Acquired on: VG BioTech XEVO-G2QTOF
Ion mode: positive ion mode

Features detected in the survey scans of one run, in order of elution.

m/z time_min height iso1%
186.955 3.44 2.3e2 -
228.168 3.44 1.4e2 -
110.021 3.45 3.0e2 -
330.188 3.45 2.1e2 -
165.126 3.45 2.0e2 -
528.280 3.45 5.2e2 -
113.965 3.45 1.6e2 -
791.204 3.45 1.6e2 -
137.059 3.45 1.5e2 -
727.295 3.45 1.4e2 -
195.067 3.46 5.1e2 -
369.198 3.46 3.4e2 -
355.101 3.46 1.9e2 -
453.210 3.46 1.6e2 -
440.113 3.46 3.2e2 -
123.078 3.46 2.8e2 -
175.152 3.46 2.1e2 -
85.065 3.46 2.1e2 -
226.147 3.46 1.6e2 -
517.127 3.46 1.3e2 -
135.117 3.47 4.6e2 -
113.059 3.47 4.6e2 -
441.116 3.47 4.0e2 -
95.084 3.47 3.0e2 -
949.263 3.47 2.4e2 -
165.090 3.47 2.2e2 -
123.082 3.47 2.2e2 -
393.131 3.47 1.8e2 -
283.063 3.47 1.7e2 -
179.144 3.48 4.0e2 -
421.149 3.48 4.0e2 -
147.116 3.48 3.3e2 -
757.234 3.48 2.8e2 -
119.085 3.48 2.4e2 -
121.101 3.48 2.0e2 -
433.260 3.48 1.9e2 -
141.958 3.48 1.6e2 -
107.085 3.51 3.6e2 -
499.194 3.51 3.1e2 -
147.044 3.52 4.8e2 -
215.072 3.52 2.8e2 -
510.273 3.53 1.5e2 -
919.221 3.54 1.6e2 -
528.278 3.54 3.7e2 -
171.147 3.54 1.5e2 -
225.152 3.55 2.8e2 -
183.100 3.55 2.2e2 -
171.993 3.55 2.2e2 -
427.171 3.55 2.1e2 -
734.323 3.55 2.0e2 -
130.011 3.55 1.3e2 -
359.168 3.56 4.7e2 -
189.122 3.56 2.1e2 -
147.927 3.56 1.7e2 -
133.099 3.56 1.6e2 -
325.100 3.56 1.4e2 -
626.298 3.56 3.0e2 52
293.104 3.56 2.1e2 -
225.110 3.56 1.8e2 -
373.132 3.57 2.0e2 -
149.929 3.57 1.4e2 -
919.247 3.57 4.7e2 56
182.986 3.57 3.1e2 -
381.131 3.57 1.7e2 -
147.116 3.57 1.5e2 -
464.172 3.58 2.1e2 -
480.156 3.58 2.1e2 -
240.158 3.58 1.9e2 -
440.183 3.58 1.8e2 -
293.100 3.59 4.8e2 -
157.999 3.59 4.6e2 -
169.974 3.59 2.1e2 -
130.005 3.59 2.5e2 -
199.988 3.60 1.5e2 -
102.013 3.60 1.5e2 -
492.215 3.60 1.5e2 -
153.125 3.60 1.3e2 -
186.957 3.60 2.8e2 -
368.170 3.60 2.4e2 -
480.176 3.60 2.0e2 -
497.231 3.60 1.9e2 -
143.037 3.60 1.8e2 -
195.068 3.60 1.3e2 -
224.165 3.61 4.7e2 -
167.107 3.61 2.0e2 -
492.197 3.61 2.0e2 40
227.160 3.61 1.8e2 -
169.085 3.61 1.8e2 -
184.986 3.61 1.7e2 -
148.059 3.61 1.4e2 -
401.156 3.62 1.8e2 -
158.002 3.62 5.7e2 -
551.764 3.62 2.4e2 43
319.035 3.62 2.4e2 -
225.149 3.62 2.3e2 -
109.099 3.62 1.3e2 -
517.132 3.62 4.9e2 -
373.122 3.62 2.6e2 -
130.008 3.62 2.6e2 -
325.067 3.62 2.2e2 -
141.093 3.63 4.6e2 -
409.126 3.63 4.1e2 33
117.089 3.63 2.1e2 -
124.076 3.63 1.5e2 -
128.949 3.63 2.8e2 -
373.129 3.63 2.0e2 -
325.108 3.63 1.7e2 -
225.165 3.63 1.5e2 -
919.230 3.63 1.3e2 -
154.990 3.66 1.3e2 -
333.190 3.67 3.1e2 -
757.223 3.67 2.4e2 -
195.062 3.67 1.6e2 -
535.152 3.67 2.7e2 -
181.046 3.67 1.5e2 -
734.323 3.68 5.6e2 41
330.194 3.68 1.9e2 -
344.078 3.68 1.8e2 -
181.051 3.68 1.7e2 -
189.125 3.68 1.4e2 -
158.002 3.68 5.1e2 -
181.120 3.68 3.2e2 -
169.977 3.68 2.2e2 -
758.224 3.68 1.7e2 -
535.143 3.68 5.1e2 -
387.200 3.68 3.2e2 -
195.067 3.68 1.8e2 -
171.989 3.68 1.6e2 -
341.066 3.68 1.5e2 -
207.137 3.69 5.5e2 -
503.183 3.69 1.7e2 -
205.050 3.69 1.5e2 -
102.011 3.69 1.6e2 -
435.210 3.69 1.6e2 -
293.104 3.70 3.8e2 -
111.018 3.70 3.6e2 -
567.185 3.70 3.0e2 -
457.143 3.70 2.0e2 -
110.016 3.70 1.7e2 -
183.102 3.70 1.5e2 -
462.235 3.70 3.8e2 -
216.123 3.70 2.0e2 -
435.195 3.70 1.9e2 -
227.128 3.70 1.5e2 -
519.209 3.70 1.5e2 -
171.994 3.70 1.5e2 -
295.096 3.71 1.9e2 -
147.042 3.71 1.8e2 -
473.242 3.71 2.0e2 -
308.093 3.71 1.9e2 -
181.125 3.71 1.9e2 -
128.108 3.71 1.3e2 -
462.224 3.71 2.7e2 -
549.173 3.71 2.5e2 -
341.060 3.71 1.6e2 -
207.066 3.71 1.5e2 -
470.095 3.71 1.3e2 -
387.204 3.72 2.9e2 -
405.124 3.72 1.7e2 -
375.151 3.72 1.5e2 -
519.194 3.73 2.6e2 -
427.182 3.73 2.1e2 -
173.134 3.73 2.0e2 -
163.035 3.73 1.9e2 -
153.129 3.73 1.7e2 -
163.146 3.73 1.5e2 -
537.196 3.73 2.3e2 -
427.172 3.73 1.8e2 -
537.210 3.74 3.2e2 33
641.172 3.74 2.3e2 -
227.161 3.74 2.2e2 -
207.134 3.75 3.7e2 -
293.100 3.75 3.2e2 -
625.372 3.75 2.8e2 -
210.153 3.75 1.8e2 -
365.131 3.76 5.5e2 -
241.067 3.76 4.4e2 -
417.174 3.76 3.6e2 -
435.163 3.76 2.0e2 -
133.049 3.77 5.3e2 -
245.139 3.77 4.5e2 -
419.151 3.77 3.2e2 -
438.230 3.77 2.5e2 -
179.104 3.77 2.3e2 -
501.079 3.77 2.0e2 -
425.155 3.77 1.5e2 -
115.041 3.77 1.4e2 -
155.106 3.77 1.4e2 -
233.136 3.79 5.6e2 -
127.039 3.79 4.9e2 -
423.150 3.79 4.6e2 -
97.029 3.79 4.4e2 -
137.095 3.79 4.3e2 -
223.057 3.79 2.8e2 -
436.158 3.79 1.8e2 -
227.126 3.79 1.8e2 -
418.185 3.79 1.8e2 -
317.064 3.79 1.7e2 -
359.169 3.82 4.4e2 -
169.974 3.82 2.3e2 -
